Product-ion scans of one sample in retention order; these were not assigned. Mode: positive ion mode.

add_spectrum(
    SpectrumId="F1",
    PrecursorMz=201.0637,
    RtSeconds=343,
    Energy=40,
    mz_array=[190.9879,160.0372,157.0711,156.0384,155.0437,144.9827,137.0219,136.0010,119.0714,119.0554,118.9921,118.0652,117.9904,117.0399,116.9882,100.0243,99.9802,99.0294,98.9788,76.9643,58.9982,58.9539],
    intensity_array=[279,94,90,1000,246,95,138,216,117,114,89,115,759,223,100,97,430,102,91,449,185,197]
)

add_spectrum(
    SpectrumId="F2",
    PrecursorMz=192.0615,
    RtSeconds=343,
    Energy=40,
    mz_array=[182.9592,170.0670,151.0345,149.0234,147.0502,146.0301,133.0645,131.9302,129.0206,128.0193,119.0518,111.0100,110.0091,107.0016,105.0702,105.0033,100.0241,88.9904,86.9927,82.0143,70.9800,68.9827],
    intensity_array=[67,96,44,37,62,80,41,39,155,1000,35,59,363,46,49,56,151,128,120,216,51,245]
)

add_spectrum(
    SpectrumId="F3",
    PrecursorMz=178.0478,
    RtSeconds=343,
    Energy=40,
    mz_array=[160.0374,155.0352,155.0079,137.0650,137.0218,137.0013,136.0013,119.0546,118.9922,117.9904,117.0398,115.0114,100.9810,99.9802,99.0299,97.0009,94.9751,77.9655,76.9643,65.0123,58.9985,58.9539],
    intensity_array=[51,209,44,41,236,68,207,75,86,587,91,240,34,310,37,86,195,76,1000,50,111,326]
)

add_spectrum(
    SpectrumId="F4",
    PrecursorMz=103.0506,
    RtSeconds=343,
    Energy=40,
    mz_array=[103.0542,101.0259,100.0246,83.0155,82.0142,80.0352,71.0296,62.0243,61.0844,60.0814],
    intensity_array=[53,43,354,35,349,65,1000,421,55,48]
)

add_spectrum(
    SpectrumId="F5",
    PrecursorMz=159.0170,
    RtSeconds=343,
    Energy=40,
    mz_array=[155.0319,140.0554,137.0655,136.0009,135.0502,131.0853,119.0552,119.0371,118.9915,118.0407,117.9905,117.0397,113.9637,100.0242,99.9800,99.0293,94.9747,82.0142,77.0087,76.9643,58.9983,58.9539],
    intensity_array=[56,73,74,359,142,65,163,49,68,102,1000,688,74,280,519,251,135,248,62,681,325,442]
)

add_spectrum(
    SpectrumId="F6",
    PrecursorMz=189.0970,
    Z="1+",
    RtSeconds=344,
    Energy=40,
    mz_array=[165.0612,148.0515,147.0501,129.0401,123.0136,106.0043,105.0034,87.9939,86.9930,69.9835,68.9826],
    intensity_array=[54,60,336,38,45,93,802,120,1000,63,545]
)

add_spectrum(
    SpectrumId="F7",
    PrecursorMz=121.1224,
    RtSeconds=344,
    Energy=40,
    mz_array=[104.0572,93.0703,91.0550,79.0544,65.0391],
    intensity_array=[604,1000,442,411,398]
)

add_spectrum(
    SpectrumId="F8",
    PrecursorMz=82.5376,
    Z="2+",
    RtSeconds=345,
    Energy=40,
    mz_array=[100.0246,80.0349,72.0283,71.5302,71.0296,63.0230,62.5251,62.0243,55.0548],
    intensity_array=[128,34,137,188,1000,60,83,509,130]
)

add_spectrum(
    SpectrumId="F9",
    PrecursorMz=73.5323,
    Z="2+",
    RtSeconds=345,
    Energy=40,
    mz_array=[100.0246,91.0576,82.0142,80.0347,72.0283,71.5302,71.0296,63.0233,62.5250,62.0243,55.0548],
    intensity_array=[168,32,187,38,120,175,1000,34,46,397,45]
)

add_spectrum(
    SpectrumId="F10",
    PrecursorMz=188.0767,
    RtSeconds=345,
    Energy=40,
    mz_array=[165.0625,147.0503,146.0600,146.0306,129.0383,128.0189,123.0140,118.0642,110.0083,105.0035,100.0246,86.9931,68.9826],
    intensity_array=[62,408,78,57,47,115,51,31,51,725,35,1000,556]
)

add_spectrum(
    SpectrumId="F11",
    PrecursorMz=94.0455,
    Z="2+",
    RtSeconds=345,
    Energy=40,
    mz_array=[100.0245,82.0141,72.0282,71.5302,71.0295,63.0230,62.5249,62.0243],
    intensity_array=[95,107,146,192,1000,85,105,635]
)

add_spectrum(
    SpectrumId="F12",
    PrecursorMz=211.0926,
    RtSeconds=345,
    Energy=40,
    mz_array=[192.9413,182.9574,170.0663,167.0799,165.0607,151.0360,148.0506,147.0503,146.0286,129.0401,129.0204,128.0190,111.0101,110.0090,105.0036,100.0245,87.9936,86.9931,82.0140,69.9835,68.9826,59.0503],
    intensity_array=[48,52,127,40,109,52,91,554,72,69,144,1000,54,425,397,118,78,725,237,67,548,34]
)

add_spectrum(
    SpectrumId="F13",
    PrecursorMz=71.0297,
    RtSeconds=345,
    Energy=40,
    mz_array=[71.0295,62.0242,57.0581,56.2552,55.0550,55.0186],
    intensity_array=[1000,391,152,52,455,48]
)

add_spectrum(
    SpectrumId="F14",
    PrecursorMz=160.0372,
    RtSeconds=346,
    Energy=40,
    mz_array=[140.0551,137.9986,137.0662,136.0011,133.0647,128.0193,119.9874,119.0550,118.9921,118.0412,117.9906,117.0398,101.9775,100.0242,99.9802,99.0294,94.9747,82.0142,77.0089,76.9644,58.9984,58.9539],
    intensity_array=[105,112,113,219,128,147,276,272,181,125,721,375,152,305,342,151,197,310,127,1000,611,469]
)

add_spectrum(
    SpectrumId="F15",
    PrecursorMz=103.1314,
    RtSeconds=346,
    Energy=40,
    mz_array=[103.1313,101.0254,100.0245,83.0153,82.0142,80.0350,71.0296,62.0243,61.0845,60.0812],
    intensity_array=[118,48,326,33,305,70,1000,343,32,44]
)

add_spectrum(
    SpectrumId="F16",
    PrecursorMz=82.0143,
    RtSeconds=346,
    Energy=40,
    mz_array=[82.0141,80.0347,71.0295,62.0243,55.0548],
    intensity_array=[141,31,1000,543,114]
)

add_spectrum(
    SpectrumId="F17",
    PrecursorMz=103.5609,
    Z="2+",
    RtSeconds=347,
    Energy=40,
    mz_array=[118.0349,102.0219,101.0259,100.0244,84.0116,83.0152,82.5372,82.0141,80.0352,72.0280,71.5302,71.0295,63.0228,62.5248,62.0243,61.0845,60.0812],
    intensity_array=[41,47,58,341,41,57,44,318,65,128,163,1000,56,74,414,44,37]
)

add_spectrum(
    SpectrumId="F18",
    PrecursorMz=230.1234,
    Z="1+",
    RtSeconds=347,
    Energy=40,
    mz_array=[220.9424,207.0422,190.9857,189.0966,184.9530,170.0657,165.0603,164.9910,148.0519,147.0503,147.0088,129.0403,129.0207,128.0196,110.0090,105.0037,87.9946,86.9932,82.0137,69.9836,68.9826],
    intensity_array=[55,66,72,82,73,172,147,82,148,892,55,95,91,419,222,561,109,1000,127,65,521]
)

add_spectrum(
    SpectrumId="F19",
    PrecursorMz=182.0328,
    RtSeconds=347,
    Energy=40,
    mz_array=[162.9937,142.0711,141.9582,140.0557,137.0660,136.0008,134.9992,119.0556,118.9916,117.9904,117.0395,113.9638,105.0337,100.0244,99.9803,99.0296,97.9692,82.0142,72.9377,58.9984,58.9538,56.9428],
    intensity_array=[101,102,214,237,102,261,117,233,116,971,386,715,1000,628,530,184,170,544,110,317,228,182]
)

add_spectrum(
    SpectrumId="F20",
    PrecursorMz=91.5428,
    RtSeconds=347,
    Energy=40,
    mz_array=[84.0110,82.0143,80.0365,73.0474,71.0297,65.0392,62.0244],
    intensity_array=[195,1000,242,786,596,516,255]
)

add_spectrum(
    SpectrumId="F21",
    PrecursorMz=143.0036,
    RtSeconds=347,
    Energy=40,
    mz_array=[137.9983,131.0629,122.0577,120.9899,119.9877,119.0376,118.0410,117.0399,102.9794,102.0221,101.9776,101.0253,98.0613,84.0120,83.0156,79.0066,60.9962,60.9511,59.9991,58.9985,58.0658,55.0552],
    intensity_array=[329,104,130,114,1000,147,139,47,49,200,382,202,70,84,114,68,216,565,192,118,73,59]
)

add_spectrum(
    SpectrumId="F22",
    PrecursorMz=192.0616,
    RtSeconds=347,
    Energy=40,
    mz_array=[182.9568,181.9630,170.0660,151.0346,147.0500,146.0297,129.0201,128.0193,111.0103,110.0087,107.0008,105.0701,100.0246,88.9902,86.9930,82.0242,82.0143,69.9828,68.9828,67.9862,57.0698],
    intensity_array=[73,43,101,56,73,64,131,1000,59,398,76,42,112,83,122,38,253,33,307,34,33]
)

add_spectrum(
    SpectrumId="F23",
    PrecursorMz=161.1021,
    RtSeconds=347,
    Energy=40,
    mz_array=[157.0700,137.9984,133.0653,133.0353,128.0192,119.9878,119.0552,119.0368,118.9913,118.0407,117.0399,110.0091,101.9774,101.0262,99.0292,96.9720,78.9616,77.9653,77.0084,60.9510,59.9991,58.9983],
    intensity_array=[140,345,268,137,265,1000,155,206,183,141,411,133,507,122,176,134,759,210,146,477,127,636]
)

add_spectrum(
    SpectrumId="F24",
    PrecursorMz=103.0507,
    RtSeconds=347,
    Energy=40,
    mz_array=[103.0543,101.0252,100.0246,83.0150,82.0142,80.0349,71.0296,62.0244,61.0847,60.0813],
    intensity_array=[41,39,335,41,311,64,1000,379,41,48]
)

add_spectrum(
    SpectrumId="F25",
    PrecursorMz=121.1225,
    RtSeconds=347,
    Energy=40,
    mz_array=[105.0702,104.0576,93.0693,65.0389],
    intensity_array=[662,768,1000,594]
)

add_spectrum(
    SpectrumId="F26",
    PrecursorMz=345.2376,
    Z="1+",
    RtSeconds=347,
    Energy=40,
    mz_array=[345.2377,248.1418,208.9545,205.1608,204.1549,203.1476,193.1558,192.1539,191.1462,190.1389,176.1250,135.0736,112.0806,110.1012,109.0761,108.0858,107.0795,106.0729,96.0861,95.0794,84.0857,83.0791],
    intensity_array=[1000,8,8,9,15,8,24,233,9,16,8,25,73,9,61,29,70,11,31,18,25,16]
)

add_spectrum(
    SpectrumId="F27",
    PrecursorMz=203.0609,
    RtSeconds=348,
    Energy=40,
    mz_array=[192.9875,191.1245,180.0461,179.9897,164.9917,157.0721,157.0407,139.0195,137.9981,120.0570,119.9876,119.0372,118.0408,117.0395,101.9772,99.0294,96.9726,82.0143,78.9615,60.9512,59.9995,58.9987],
    intensity_array=[184,85,136,85,84,90,263,191,276,87,1000,99,102,222,509,112,93,100,523,299,99,167]
)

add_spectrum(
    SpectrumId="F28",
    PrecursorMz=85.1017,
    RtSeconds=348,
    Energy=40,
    mz_array=[69.0705,69.0341,68.9587,68.0250,67.0544,58.0652],
    intensity_array=[1000,775,362,352,492,439]
)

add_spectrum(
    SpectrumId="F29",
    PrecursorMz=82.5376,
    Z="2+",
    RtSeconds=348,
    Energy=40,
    mz_array=[100.0246,80.0348,72.0283,71.5302,71.0296,63.0229,62.5250,62.0243,55.0548],
    intensity_array=[121,32,145,185,1000,61,81,517,154]
)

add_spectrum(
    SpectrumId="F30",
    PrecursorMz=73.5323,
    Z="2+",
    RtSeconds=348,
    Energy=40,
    mz_array=[100.0246,82.0141,80.0349,72.0281,71.5302,71.0295,63.0231,62.5249,62.0243,55.0549],
    intensity_array=[154,177,40,89,167,1000,54,71,361,48]
)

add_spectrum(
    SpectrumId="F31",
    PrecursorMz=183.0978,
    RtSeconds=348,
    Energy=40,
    mz_array=[159.9695,142.0710,141.9586,140.0552,137.9983,137.0657,119.9879,119.0555,118.9924,118.0352,117.0398,113.9638,105.0337,101.9775,101.0260,100.0245,99.0296,97.9692,82.0142,72.9378,58.9984,56.9428],
    intensity_array=[87,137,196,248,93,116,373,256,104,141,515,646,1000,233,118,784,252,163,663,103,375,158]
)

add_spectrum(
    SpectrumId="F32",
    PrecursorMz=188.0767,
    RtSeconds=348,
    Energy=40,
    mz_array=[165.0631,147.0502,146.0604,146.0309,129.0405,128.0191,123.0143,118.0654,110.0089,105.0035,100.0242,86.9931,68.9826],
    intensity_array=[58,416,82,53,45,124,43,36,49,766,35,1000,583]
)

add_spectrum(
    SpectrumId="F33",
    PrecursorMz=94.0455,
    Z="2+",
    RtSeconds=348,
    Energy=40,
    mz_array=[100.0245,82.0142,72.0283,71.5302,71.0296,63.0230,62.5250,62.0243],
    intensity_array=[84,117,147,186,1000,86,119,674]
)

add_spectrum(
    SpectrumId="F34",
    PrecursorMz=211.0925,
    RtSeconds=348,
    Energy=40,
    mz_array=[182.9600,170.0666,165.0619,164.9910,151.0357,148.0512,147.0502,147.0087,146.0301,129.0397,129.0200,128.0192,111.0098,110.0088,106.0051,105.0035,100.0250,87.9941,86.9930,82.0140,69.9835,68.9826],
    intensity_array=[48,117,91,44,45,46,565,43,90,67,99,1000,55,377,57,385,120,83,690,232,83,529]
)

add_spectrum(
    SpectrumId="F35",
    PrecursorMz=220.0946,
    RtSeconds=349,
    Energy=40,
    mz_array=[205.1591,202.9722,201.9711,197.0779,192.9859,191.9878,178.0476,174.9760,160.0367,157.0705,156.0326,155.0324,137.0211,137.0015,136.0005,117.9906,117.0388,99.9805,94.9744,77.9648,76.9643,58.9537],
    intensity_array=[103,122,102,93,88,62,215,69,184,104,79,407,419,86,215,531,73,272,116,104,1000,203]
)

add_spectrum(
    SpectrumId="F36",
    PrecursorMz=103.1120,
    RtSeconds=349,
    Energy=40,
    mz_array=[101.0254,100.0246,82.0141,80.0351,71.0296,62.0243,61.0844,60.0813],
    intensity_array=[50,370,279,76,1000,322,53,62]
)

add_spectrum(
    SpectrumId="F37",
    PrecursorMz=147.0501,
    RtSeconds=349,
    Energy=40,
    mz_array=[130.0865,105.0030,100.1020,100.0242,91.0554,86.9930,68.9826,67.0548,57.0709],
    intensity_array=[1000,844,253,541,315,831,519,583,332]
)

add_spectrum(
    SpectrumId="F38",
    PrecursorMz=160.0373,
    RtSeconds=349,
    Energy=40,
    mz_array=[137.0660,136.0010,133.0648,128.0192,119.9877,119.0555,119.0370,118.9915,118.0405,117.9906,117.0398,101.9772,100.0242,99.9803,99.0294,94.9746,82.0142,77.9650,77.0087,76.9644,58.9983,58.9539],
    intensity_array=[113,215,133,125,263,275,112,158,140,690,450,133,324,323,186,218,305,114,122,1000,635,508]
)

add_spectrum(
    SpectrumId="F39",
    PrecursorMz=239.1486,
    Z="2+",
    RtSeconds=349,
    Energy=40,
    mz_array=[303.1638,245.1243,239.1501,216.0008,210.6304,210.1278,201.1237,192.9856,181.1067,175.0811,174.9759,172.1014,151.0784,143.0807,122.0572,117.0396,102.1280,99.0296,89.0598,76.9642,72.0449,59.0496],
    intensity_array=[146,93,1000,81,233,521,76,251,170,78,101,267,174,111,85,163,105,84,103,106,77,400]
)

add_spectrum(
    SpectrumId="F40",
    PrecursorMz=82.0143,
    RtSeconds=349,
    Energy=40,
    mz_array=[82.0141,80.0349,71.0295,62.0243,55.0548],
    intensity_array=[148,33,1000,522,128]
)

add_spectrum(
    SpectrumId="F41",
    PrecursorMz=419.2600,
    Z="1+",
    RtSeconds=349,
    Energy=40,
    mz_array=[419.2608,149.0235],
    intensity_array=[1000,11]
)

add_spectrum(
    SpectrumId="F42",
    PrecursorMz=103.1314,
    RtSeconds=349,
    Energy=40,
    mz_array=[103.1313,101.0257,100.0245,83.0147,82.0142,80.0349,71.0295,62.0243,61.0846,60.0813],
    intensity_array=[168,41,335,34,307,73,1000,344,69,72]
)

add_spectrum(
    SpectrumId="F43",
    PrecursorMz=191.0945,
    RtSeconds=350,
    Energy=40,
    mz_array=[180.9596,172.9821,167.0593,151.0351,149.0748,149.0484,149.0233,146.0299,128.0192,125.0121,110.0089,107.0007,106.0052,105.0028,100.0250,88.9903,87.9948,86.9931,82.0139,70.9802,69.9834,68.9825],
    intensity_array=[131,36,49,37,124,301,285,72,1000,60,407,724,32,67,145,826,78,190,239,472,46,333]
)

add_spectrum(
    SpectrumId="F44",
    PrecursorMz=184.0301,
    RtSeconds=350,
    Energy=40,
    mz_array=[157.0714,145.0343,143.0044,141.0569,137.9980,119.9875,119.0377,118.0410,117.0396,106.0372,105.0342,102.0217,101.9772,101.0260,100.0255,99.0294,84.0115,83.0150,82.0145,60.9961,60.9512,59.9994],
    intensity_array=[170,393,164,118,271,1000,187,191,646,165,158,240,645,368,145,333,210,239,118,132,274,155]
)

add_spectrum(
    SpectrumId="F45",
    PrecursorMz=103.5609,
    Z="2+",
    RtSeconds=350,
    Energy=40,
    mz_array=[118.0344,102.0220,101.0254,100.0245,84.0118,83.0152,82.5375,82.0141,80.5350,80.0349,72.0283,71.5303,71.0295,63.0230,62.5251,62.0243,61.0845,60.0813],
    intensity_array=[48,44,48,342,34,43,39,329,39,75,108,176,1000,51,76,391,58,66]
)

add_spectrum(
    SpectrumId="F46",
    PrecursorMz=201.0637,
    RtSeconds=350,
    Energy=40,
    mz_array=[190.9882,178.0478,160.0378,157.0708,156.0386,155.0436,137.0217,136.0009,119.0729,119.0552,118.9920,118.0652,117.9905,117.0399,100.0241,99.9800,99.0296,94.9747,82.0140,76.9643,58.9983,58.9538],
    intensity_array=[170,78,109,109,1000,258,196,233,108,158,95,87,801,191,98,460,126,71,92,448,159,223]
)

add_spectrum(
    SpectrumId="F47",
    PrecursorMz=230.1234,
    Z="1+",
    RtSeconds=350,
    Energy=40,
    mz_array=[207.9767,203.1136,189.0984,175.1161,174.1854,171.0673,170.0661,165.0612,164.9919,148.0515,147.0498,129.0404,129.0210,128.0195,110.0088,106.0043,105.0035,100.0244,87.9938,86.9930,69.9837,68.9826],
    intensity_array=[51,60,52,53,146,75,187,181,52,133,864,102,73,442,202,57,608,111,108,1000,59,557]
)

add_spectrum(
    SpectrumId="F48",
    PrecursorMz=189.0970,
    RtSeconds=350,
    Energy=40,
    mz_array=[165.0610,148.0518,147.0501,129.0402,123.0138,106.0044,105.0034,90.0178,87.9940,86.9931,69.9833,68.9826],
    intensity_array=[61,58,349,40,46,94,754,54,124,1000,70,525]
)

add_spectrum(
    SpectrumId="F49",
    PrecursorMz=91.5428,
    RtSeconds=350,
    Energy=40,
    mz_array=[83.0154,82.0141,73.0474,71.0298,65.0392],
    intensity_array=[286,1000,679,665,711]
)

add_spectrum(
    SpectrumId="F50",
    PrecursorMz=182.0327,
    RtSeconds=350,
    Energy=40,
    mz_array=[159.0170,142.0714,141.9581,141.0061,140.0554,137.0658,136.0009,119.0550,118.9917,118.0339,117.9905,117.0398,113.9637,105.0335,100.0243,99.9802,99.0293,97.9691,82.0141,58.9983,58.9539,56.9427],
    intensity_array=[76,109,144,110,220,101,240,223,109,127,1000,441,546,750,665,498,172,149,485,318,235,114]
)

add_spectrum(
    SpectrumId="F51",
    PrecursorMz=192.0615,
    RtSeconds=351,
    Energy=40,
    mz_array=[182.9578,172.0327,170.0666,151.0357,147.0511,146.0300,131.9316,129.0209,128.0402,128.0192,111.0106,110.0088,107.0013,100.0247,88.9907,86.9934,82.0143,68.9825],
    intensity_array=[41,36,80,49,66,102,31,128,51,1000,49,349,42,160,52,113,240,280]
)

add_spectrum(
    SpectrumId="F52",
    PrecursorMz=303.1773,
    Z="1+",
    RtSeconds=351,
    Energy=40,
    mz_array=[303.1770,262.0306,261.0305,243.0205,237.9711,219.9857,218.9831,201.9737,200.9726,192.9864,191.9894,190.9893,182.9634,172.9781,162.9936,154.9671,144.9832,116.9891,98.9775,88.0219],
    intensity_array=[1000,30,137,20,47,100,455,29,172,18,18,73,18,66,24,44,19,15,21,24]
)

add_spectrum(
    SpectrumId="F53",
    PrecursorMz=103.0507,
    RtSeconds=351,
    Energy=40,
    mz_array=[101.0259,100.0246,82.0142,80.0349,71.0295,62.0243,61.0846,60.0813],
    intensity_array=[40,331,326,67,1000,353,75,81]
)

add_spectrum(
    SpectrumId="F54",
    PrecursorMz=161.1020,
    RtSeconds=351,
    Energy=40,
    mz_array=[157.0701,137.9985,133.0648,133.0342,128.0194,119.9877,119.0556,119.0374,118.9916,118.0406,117.0398,110.0088,101.9774,101.0266,99.0294,96.9719,78.9615,77.9651,77.0087,60.9511,59.9990,58.9984],
    intensity_array=[139,325,242,125,247,1000,160,216,182,145,469,132,468,169,167,151,721,222,134,495,139,626]
)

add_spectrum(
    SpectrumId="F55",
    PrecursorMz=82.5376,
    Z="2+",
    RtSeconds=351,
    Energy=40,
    mz_array=[100.0246,80.0348,72.0282,71.5302,71.0296,63.0229,62.5249,62.0243,55.0548],
    intensity_array=[104,36,128,181,1000,54,79,462,198]
)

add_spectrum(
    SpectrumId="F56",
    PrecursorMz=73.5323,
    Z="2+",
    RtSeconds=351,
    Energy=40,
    mz_array=[100.0246,82.0143,80.0345,72.0280,71.5300,71.0296,63.0233,62.5248,62.0243,56.0502,55.0548],
    intensity_array=[176,180,36,108,180,1000,40,67,364,47,57]
)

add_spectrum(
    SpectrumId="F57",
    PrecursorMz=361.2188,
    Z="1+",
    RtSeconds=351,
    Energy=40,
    mz_array=[361.4279,361.2189],
    intensity_array=[6,1000]
)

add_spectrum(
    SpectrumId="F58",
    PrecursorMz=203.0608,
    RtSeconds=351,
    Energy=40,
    mz_array=[192.9882,180.0458,162.0342,157.0392,139.0192,137.9981,121.0424,119.9877,119.0559,119.0379,118.0405,117.0394,101.9773,101.0265,100.0253,99.0292,96.9720,82.0146,78.9616,60.9511,59.9994,58.9988],
    intensity_array=[152,157,124,217,218,308,196,1000,112,85,128,264,575,82,81,130,101,99,663,290,106,186]
)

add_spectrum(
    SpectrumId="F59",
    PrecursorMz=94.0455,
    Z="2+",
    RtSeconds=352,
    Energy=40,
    mz_array=[100.0245,82.0142,72.0283,71.5302,71.0296,63.0230,62.5250,62.0243],
    intensity_array=[84,115,135,178,1000,79,105,640]
)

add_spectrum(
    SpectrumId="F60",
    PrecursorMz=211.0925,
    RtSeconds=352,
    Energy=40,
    mz_array=[197.1181,170.0657,165.0605,151.0344,148.0509,147.0500,146.0298,129.0391,129.0198,128.0192,127.9979,111.0105,110.0089,105.0035,100.0250,95.0852,87.9936,86.9931,82.0142,69.9837,68.9827,59.0495],
    intensity_array=[57,112,108,75,65,562,61,65,117,1000,52,45,475,400,129,48,81,788,212,55,537,67]
)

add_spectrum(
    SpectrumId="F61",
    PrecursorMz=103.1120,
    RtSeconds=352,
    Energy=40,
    mz_array=[101.0253,100.0247,83.0153,82.0142,80.0350,71.0296,62.0244,61.0846,60.0814],
    intensity_array=[39,342,39,347,72,1000,391,102,98]
)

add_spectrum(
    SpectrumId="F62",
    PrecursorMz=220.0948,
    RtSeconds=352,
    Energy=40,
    mz_array=[205.1599,202.9708,198.0981,193.0931,192.9880,178.0476,177.0479,175.0820,160.0372,157.0706,155.0326,137.0214,137.0007,136.0004,118.9906,117.9904,99.9804,94.9744,77.9650,76.9643,58.9981,58.9538],
    intensity_array=[108,93,469,82,77,174,80,335,236,95,377,419,76,201,105,582,322,204,105,1000,115,231]
)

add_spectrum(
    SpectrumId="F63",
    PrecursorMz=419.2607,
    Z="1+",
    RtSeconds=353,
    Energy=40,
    mz_array=[419.2609,149.0225],
    intensity_array=[1000,5]
)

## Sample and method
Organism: Homo sapiens
Acquired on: Thermo Q Exactive HF-X Orbitrap
This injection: strain: SNU-668 Erastin-resistant; material: gastric cancer cells; genotype: ESRP1 knockdown (shRNA); method: positive ion mode; chromatography: Reversed phase; ACQUITY UPLC HSS T3 (100 x 2.1 mm, 1.8 µm); sample source: siESRP1_3
Dataset: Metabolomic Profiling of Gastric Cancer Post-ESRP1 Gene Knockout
